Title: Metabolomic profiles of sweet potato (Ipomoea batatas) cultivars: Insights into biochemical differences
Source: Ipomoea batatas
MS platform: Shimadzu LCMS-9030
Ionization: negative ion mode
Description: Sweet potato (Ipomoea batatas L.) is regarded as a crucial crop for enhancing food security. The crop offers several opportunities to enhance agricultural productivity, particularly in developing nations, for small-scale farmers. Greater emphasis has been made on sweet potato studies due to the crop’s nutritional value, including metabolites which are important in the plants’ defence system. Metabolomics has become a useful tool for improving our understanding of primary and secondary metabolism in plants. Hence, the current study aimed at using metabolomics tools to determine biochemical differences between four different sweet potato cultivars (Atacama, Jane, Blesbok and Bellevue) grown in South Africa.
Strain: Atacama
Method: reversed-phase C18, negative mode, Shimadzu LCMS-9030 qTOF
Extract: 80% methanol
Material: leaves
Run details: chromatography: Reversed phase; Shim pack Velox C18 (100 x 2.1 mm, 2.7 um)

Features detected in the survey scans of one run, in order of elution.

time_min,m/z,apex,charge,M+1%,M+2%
4.47,731.2854,1.6e3,-,-,-
4.47,225.1498,1.3e3,-,-,-
4.48,583.2171,1.4e3,-,-,-
4.48,875.4146,1.0e3,-,-,-
4.49,581.2279,1.2e3,-,-,-
4.49,749.3464,1.0e3,-,-,-
4.49,459.2605,9.8e2,-,-,-
4.49,839.0586,3.6e3,1,43,29
4.50,423.1860,1.4e3,-,-,-
4.50,537.2000,1.1e3,-,-,-
4.50,553.2297,2.1e3,-,-,-
4.50,391.1532,1.1e3,-,-,-
4.50,495.2025,1.0e3,-,-,-
4.50,593.2253,2.6e3,-,-,-
4.50,517.2122,1.8e3,-,-,-
4.50,909.1577,1.2e3,1,71,-
4.50,312.9951,9.8e2,-,-,-
4.50,419.2285,9.7e2,-,-,-
4.51,342.9970,2.3e3,-,-,-
4.51,813.3238,1.5e3,-,-,-
4.51,446.2483,1.1e3,-,-,-
4.51,657.2581,1.1e3,-,-,-
4.52,491.2868,3.0e3,-,-,-
4.52,535.2759,1.7e3,-,-,-
4.52,594.2293,1.1e3,-,-,-
4.52,449.2764,3.6e3,1,30,-
4.52,713.3616,2.3e3,1,44,-
4.52,415.0111,2.2e3,1,23,-
4.52,437.2143,1.2e3,-,-,-
4.52,597.2664,1.1e3,-,-,-
4.52,450.9879,1.0e3,-,-,-
4.53,499.1608,1.1e3,-,-,-
4.53,809.0469,1.0e3,-,-,-
4.53,365.1928,9.7e2,-,-,-
4.53,445.2449,4.2e3,-,-,-
4.53,396.0287,2.0e3,-,-,-
4.53,638.2953,1.0e3,-,-,-
4.53,461.0168,3.8e3,-,-,-
4.53,313.0722,2.0e3,1,26,-
4.53,727.3234,1.1e3,-,-,-
